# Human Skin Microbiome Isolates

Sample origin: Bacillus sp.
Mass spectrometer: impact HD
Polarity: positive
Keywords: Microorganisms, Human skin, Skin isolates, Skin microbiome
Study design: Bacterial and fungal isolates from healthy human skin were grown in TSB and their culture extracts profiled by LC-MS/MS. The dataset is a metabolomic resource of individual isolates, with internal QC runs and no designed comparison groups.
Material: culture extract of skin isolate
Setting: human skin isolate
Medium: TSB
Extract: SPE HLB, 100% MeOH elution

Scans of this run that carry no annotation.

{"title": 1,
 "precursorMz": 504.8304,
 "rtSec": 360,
 "ions": [[84.017, 328], [86.070, 1000], [195.157, 497], [199.164, 657], [201.107, 623], [227.161, 957], [229.104, 455], [324.210, 371], [328.176, 395], [342.194, 392], [342.219, 430], [441.265, 324], [502.378, 548], [503.309, 719]]}

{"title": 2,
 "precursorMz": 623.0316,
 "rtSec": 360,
 "ions": [[289.933, 52], [331.944, 103], [351.952, 79], [393.964, 208], [413.970, 145], [415.967, 123], [455.984, 165], [457.979, 53], [475.990, 204], [477.986, 338], [540.004, 1000], [541.004, 92], [558.015, 327], [623.032, 874]]}

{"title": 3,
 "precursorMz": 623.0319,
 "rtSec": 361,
 "ions": [[289.932, 69], [331.945, 111], [351.953, 87], [393.964, 221], [413.971, 141], [415.967, 129], [455.983, 161], [457.979, 59], [475.989, 195], [477.985, 359], [540.004, 1000], [541.006, 87], [558.016, 320], [623.032, 933]]}

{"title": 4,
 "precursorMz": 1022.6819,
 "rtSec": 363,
 "ions": [[199.164, 173], [227.161, 346], [324.207, 290], [342.195, 405], [437.294, 280], [455.288, 572], [550.383, 174], [568.390, 427], [586.381, 173], [681.475, 230], [699.466, 1000], [700.470, 377], [909.595, 256], [1022.682, 966]]}

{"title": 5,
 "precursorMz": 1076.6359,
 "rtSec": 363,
 "ions": [[725.394, 7], [1074.620, 6], [1074.683, 9], [1076.635, 1000]]}

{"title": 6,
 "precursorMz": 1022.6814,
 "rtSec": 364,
 "ions": [[227.161, 272], [328.179, 174], [338.224, 205], [342.195, 193], [441.266, 369], [451.313, 181], [455.285, 163], [469.324, 248], [582.411, 267], [681.480, 162], [685.451, 885], [686.454, 330], [909.597, 168], [1022.682, 1000]]}

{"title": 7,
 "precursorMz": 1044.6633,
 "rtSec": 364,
 "ions": [[245.119, 8], [328.178, 11], [352.241, 7], [356.237, 8], [441.266, 9], [459.223, 16], [689.393, 16], [690.393, 10], [703.408, 14], [704.411, 9], [1040.635, 17], [1041.641, 28], [1042.639, 11], [1044.664, 1000]]}

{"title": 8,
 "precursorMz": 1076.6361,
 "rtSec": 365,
 "ions": [[511.368, 6], [725.388, 10], [1074.644, 8], [1076.635, 1000]]}

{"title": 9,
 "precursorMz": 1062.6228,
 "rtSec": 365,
 "ions": [[707.427, 81], [816.506, 45], [1044.664, 60], [1045.660, 42], [1058.669, 43], [1060.694, 1000], [1062.620, 592]]}

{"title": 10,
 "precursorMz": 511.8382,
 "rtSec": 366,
 "ions": [[86.069, 729], [130.028, 206], [199.163, 973], [201.107, 741], [209.174, 471], [227.161, 1000], [229.103, 255], [245.173, 269], [328.177, 475], [338.224, 576], [342.196, 272], [356.234, 447], [441.267, 483], [469.324, 373]]}

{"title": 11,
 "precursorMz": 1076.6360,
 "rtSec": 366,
 "ions": [[1072.677, 7], [1073.677, 7], [1074.685, 14], [1076.636, 1000]]}

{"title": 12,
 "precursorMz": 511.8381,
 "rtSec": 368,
 "ions": [[84.017, 298], [86.070, 856], [102.030, 306], [130.027, 275], [199.164, 909], [201.107, 484], [209.176, 546], [227.160, 1000], [229.104, 269], [328.178, 613], [338.222, 689], [342.195, 425], [356.235, 344], [441.265, 705]]}
